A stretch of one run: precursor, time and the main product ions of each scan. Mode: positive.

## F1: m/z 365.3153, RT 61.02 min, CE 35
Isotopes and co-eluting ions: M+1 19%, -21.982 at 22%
Product m/z	Rel. Int.
237.022	4
259.243	3
277.319	3
291.295	3
303.172	2
347.343	100

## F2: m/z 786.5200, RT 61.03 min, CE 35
Product m/z	Rel. Int.
355.187	11
493.338	11
586.362	4
601.476	100
629.656	8
688.507	4
699.392	15
748.203	5

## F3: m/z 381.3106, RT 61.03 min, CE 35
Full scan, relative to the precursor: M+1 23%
Product m/z	Rel. Int.
250.140	2
346.338	2
347.401	3
363.297	32
364.326	100

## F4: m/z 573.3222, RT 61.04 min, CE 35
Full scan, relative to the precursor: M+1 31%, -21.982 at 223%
Product m/z	Rel. Int.
259.256	13
269.018	4
281.309	8
297.309	5
327.102	11
328.210	7
337.404	14
349.738	21
393.395	19
411.415	63
412.375	29
413.238	11
419.963	9
432.272	5
443.510	100
444.440	21
462.476	34
467.541	10
473.285	6
475.431	6
501.319	5
528.443	7
537.203	33
542.677	4
545.542	6
554.391	16
555.356	50
556.769	7

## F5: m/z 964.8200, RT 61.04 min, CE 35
Product m/z	Rel. Int.
443.271	45
878.342	27
898.880	19
910.922	75
924.633	36
947.296	100

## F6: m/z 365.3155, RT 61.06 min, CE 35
Product m/z	Rel. Int.
277.231	2
324.216	2
347.298	100
348.394	9

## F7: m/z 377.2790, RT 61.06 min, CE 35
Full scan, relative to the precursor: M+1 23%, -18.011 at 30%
Product m/z	Rel. Int.
237.104	2
341.141	4
359.275	100
360.134	3

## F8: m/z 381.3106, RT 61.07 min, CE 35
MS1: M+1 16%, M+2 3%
Product m/z	Rel. Int.
347.213	11
364.378	100
365.201	3

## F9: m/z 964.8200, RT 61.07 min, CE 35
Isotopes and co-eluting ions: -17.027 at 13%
Product m/z	Rel. Int.
518.131	100
589.287	13
622.950	49
717.797	17
740.856	71
741.547	11
766.273	21
809.281	17
819.677	9
880.272	16
932.129	55
942.471	43
946.240	82
947.237	26

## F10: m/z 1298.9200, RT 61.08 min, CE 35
Product m/z	Rel. Int.
486.302	100
623.716	71
631.707	31
789.579	59
881.429	98
910.689	27
1133.535	59
1243.754	49
1289.858	44

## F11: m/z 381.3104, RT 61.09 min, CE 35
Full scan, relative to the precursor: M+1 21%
Product m/z	Rel. Int.
346.398	4
363.321	100

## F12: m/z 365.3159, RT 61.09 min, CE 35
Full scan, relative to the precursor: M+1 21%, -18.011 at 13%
Product m/z	Rel. Int.
202.989	2
305.103	3
347.372	100
348.267	6

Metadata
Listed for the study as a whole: food metagenome, blank sample
Instrument: LTQ-FT (Thermo Fisher Scientific)
This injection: organism: food metagenome; food: Bread
Dataset: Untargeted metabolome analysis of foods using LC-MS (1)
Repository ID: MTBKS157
